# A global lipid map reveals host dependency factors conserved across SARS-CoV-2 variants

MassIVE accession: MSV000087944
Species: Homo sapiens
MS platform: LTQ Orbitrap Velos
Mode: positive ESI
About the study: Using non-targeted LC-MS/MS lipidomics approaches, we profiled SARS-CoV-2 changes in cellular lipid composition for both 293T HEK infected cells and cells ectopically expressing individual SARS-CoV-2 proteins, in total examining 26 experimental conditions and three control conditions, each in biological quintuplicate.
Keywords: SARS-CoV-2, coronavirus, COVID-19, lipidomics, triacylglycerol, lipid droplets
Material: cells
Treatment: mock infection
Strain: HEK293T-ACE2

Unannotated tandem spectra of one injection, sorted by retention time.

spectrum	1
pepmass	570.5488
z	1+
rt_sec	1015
mz          INTENSITY %
121.0373    5
123.0379    5
135.0375    10
137.1089    4
149.0466    6
172.1377    5
207.2194    5
225.1467    55
254.2649    24
271.1913    6
272.2724    100
328.3057    14
371.2027    5
496.5161    11

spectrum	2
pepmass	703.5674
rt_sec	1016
mz          INTENSITY %
184.0606    100
185.0503    31
186.0648    12
685.5762    16

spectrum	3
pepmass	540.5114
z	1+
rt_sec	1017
mz          INTENSITY %
185.2063    5
217.2610    5
327.1822    63
372.2463    6
373.3592    10
374.4113    7
400.4915    4
420.2418    5
458.5207    7
482.5412    7
510.9325    5
522.4133    30
523.3630    40
540.5175    100

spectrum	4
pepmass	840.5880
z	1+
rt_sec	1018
mz          INTENSITY %
183.9780    12
257.9999    66
450.2600    13
476.2282    15
496.3697    11
503.1793    10
542.1591    15
583.5778    100
627.4477    8
727.6345    15
739.5297    45
765.5279    20
782.5404    21
808.7045    12

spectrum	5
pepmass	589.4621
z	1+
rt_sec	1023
mz          INTENSITY %
163.1325    6
247.2038    9
251.2565    21
265.2296    19
313.3493    27
325.2699    6
327.2469    6
339.3243    42
353.3562    15
459.3651    4
466.4570    10
515.6866    5
531.3708    86
572.3323    100

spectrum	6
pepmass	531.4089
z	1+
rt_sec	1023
mz          INTENSITY %
111.0520    9
122.9907    2
125.0204    3
167.0675    3
169.0661    2
185.1503    4
255.0984    1
273.1053    39
291.0865    30
344.2795    2
345.1477    100
363.1939    2
513.2536    34

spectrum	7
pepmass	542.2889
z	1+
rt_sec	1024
mz          INTENSITY %
255.9771    3
269.2956    43
274.0313    2
287.2042    34
374.2209    4
404.2571    2
441.2208    100
455.3112    4
510.2996    2
524.3059    1
525.2443    2

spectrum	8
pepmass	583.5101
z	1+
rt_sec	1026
mz          INTENSITY %
131.0600    5
203.2255    8
261.2223    5
267.1664    9
269.1603    18
277.2224    6
279.2566    100
285.2229    19
287.3140    9
297.2346    5
491.5041    31
509.4938    20
547.5984    7
565.4937    52

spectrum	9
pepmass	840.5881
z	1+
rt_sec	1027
mz          INTENSITY %
240.1030    12
258.0713    80
324.2441    15
450.1378    11
476.3757    7
480.3620    8
542.3511    20
571.4809    6
583.5455    100
600.3445    10
730.6287    5
739.4007    9
782.5403    9
826.6069    7

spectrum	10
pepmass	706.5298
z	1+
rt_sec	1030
mz          INTENSITY %
125.0004    1
184.0537    2
184.0742    100
185.0779    26
186.0785    12

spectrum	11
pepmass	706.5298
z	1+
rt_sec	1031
mz          INTENSITY %
184.0609    100
185.0136    34
186.0079    15

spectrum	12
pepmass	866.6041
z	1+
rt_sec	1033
mz          INTENSITY %
258.0652    60
307.1248    8
522.2626    6
568.6589    9
609.4791    100
610.6349    6
611.7596    5
667.7460    5
743.6560    7
765.5317    38
790.6284    6
808.4547    6
834.4778    10
848.6085    6

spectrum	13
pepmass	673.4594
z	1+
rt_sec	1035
mz          INTENSITY %
389.3300    19
403.2065    34
459.3341    50
460.3733    38
480.5400    34
557.5577    13
575.7246    40
593.5339    15
616.3785    13
617.6202    33
631.6446    18
637.1897    13
655.5748    100
656.7991    25

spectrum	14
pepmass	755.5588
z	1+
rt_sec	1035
mz          INTENSITY %
125.0003    2
184.0742    100
185.0777    14
225.2230    3
272.2978    3
282.7379    2
299.2588    2
359.3285    2
385.3193    2
466.4965    2
570.5496    31
602.7627    2
606.7889    2
711.1970    2

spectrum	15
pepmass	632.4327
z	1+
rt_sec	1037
mz          INTENSITY %
137.0977    2
173.0955    36
179.0303    8
255.1458    100
300.2502    1
477.2392    3
478.5655    10
479.2576    33

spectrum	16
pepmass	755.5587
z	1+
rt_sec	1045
mz          INTENSITY %
135.1181    2
182.0900    1
184.0741    100
185.0778    12
207.7995    2
225.2233    3
272.2978    3
425.8293    2
457.2493    1
480.9872    2
551.2591    1
570.5481    29
572.4550    1
660.9784    2

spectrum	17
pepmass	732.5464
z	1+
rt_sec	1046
mz          INTENSITY %
184.0222    100
185.0185    29
185.9879    12
477.3652    1
495.3812    1
714.6042    1

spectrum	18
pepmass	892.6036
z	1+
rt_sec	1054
mz          INTENSITY %
316.0188    92
577.5409    100
578.5418    13
733.0216    1
733.6378    5
807.5063    1
835.6697    1
875.6862    2

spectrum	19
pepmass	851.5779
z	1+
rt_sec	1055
mz          INTENSITY %
263.1988    26
269.0812    40
287.2866    50
341.2720    55
431.3434    61
565.4055    56
572.0287    49
576.3362    93
577.8502    50
652.5449    100
793.5628    52
811.6045    64
820.5709    23
833.5895    66

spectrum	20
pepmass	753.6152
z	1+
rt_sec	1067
mz          INTENSITY %
184.0524    4
310.3049    16
328.2879    4
463.3514    5
569.3674    3
570.4805    20
579.6719    3
580.4780    9
612.5333    3
693.6248    16
694.4578    100
695.5212    5
735.3360    4
736.9218    5

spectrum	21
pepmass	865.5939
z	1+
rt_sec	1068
mz          INTENSITY %
228.0866    6
258.0113    80
352.3897    14
493.6814    7
544.3800    7
608.5039    15
609.5956    100
652.4827    14
681.6135    8
740.6532    6
765.4546    30
807.9862    7
808.7074    12
849.7186    6

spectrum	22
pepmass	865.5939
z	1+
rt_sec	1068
mz          INTENSITY %
296.2491    23
352.3727    23
470.3799    26
524.5762    36
577.6722    61
578.6723    19
603.5953    21
651.5793    76
679.4702    21
680.5747    100
764.6718    37
766.6913    33
807.6888    21
829.1985    29

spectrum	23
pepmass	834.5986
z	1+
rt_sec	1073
mz          INTENSITY %
184.0200    21
208.0458    17
257.9598    40
577.4873    100
578.5532    25
605.3991    4
627.6381    12
635.5256    10
649.5046    74
667.5715    4
733.4400    23
736.5551    9
747.4457    43
816.7457    4

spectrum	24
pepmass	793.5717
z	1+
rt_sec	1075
mz          INTENSITY %
184.0022    33
504.2405    38
577.7306    19
579.7845    43
607.5604    21
608.7145    23
610.1772    36
653.2540    28
659.6966    16
699.5422    21
706.4510    100
735.5615    60
736.4742    20
775.8636    41

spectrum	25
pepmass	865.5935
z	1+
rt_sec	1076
mz          INTENSITY %
507.5674    18
566.3752    35
571.7642    14
577.5067    70
578.1490    14
610.6502    31
625.5071    40
680.6177    100
722.0309    9
739.1781    10
744.4911    12
763.2083    13
777.5870    23
778.5089    16

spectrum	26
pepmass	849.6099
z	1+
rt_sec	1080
mz          INTENSITY %
221.9520    34
227.2035    18
255.2324    21
509.2762    8
626.6023    10
628.7151    21
650.6109    38
747.4836    14
748.5396    25
759.1154    8
762.5988    19
789.9374    8
791.5443    100
817.9863    9

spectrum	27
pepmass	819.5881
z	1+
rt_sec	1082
mz          INTENSITY %
120.9666    6
159.0386    4
164.2087    4
184.0737    100
185.0784    11
194.1228    4
211.7888    4
222.0146    25
226.2314    4
253.1426    4
524.0257    4
610.7288    4
627.6653    4
759.0576    4

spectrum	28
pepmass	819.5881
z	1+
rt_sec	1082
mz          INTENSITY %
184.0442    100
185.0784    15
192.0012    8
221.9503    26
272.2811    8
341.2175    9
553.5451    9
564.3714    17
565.2605    13
598.5529    8
627.5885    12
718.6049    40
760.4787    21
801.4944    9

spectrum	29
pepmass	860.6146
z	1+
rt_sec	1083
mz          INTENSITY %
258.0947    42
536.8394    5
602.9038    6
603.6721    100
604.5987    16
675.5551    6
758.7589    5
759.5867    24
773.7451    4
802.7239    3
806.7172    3
841.7796    4
842.6948    6
843.5997    3

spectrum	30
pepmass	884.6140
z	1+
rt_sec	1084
mz          INTENSITY %
258.0256    31
269.2717    2
280.0989    9
282.0109    1
339.3648    1
341.3762    4
627.5848    100
628.6108    38
679.2898    1
781.3683    1
782.7766    4
783.6760    25
786.4141    1
797.5797    1
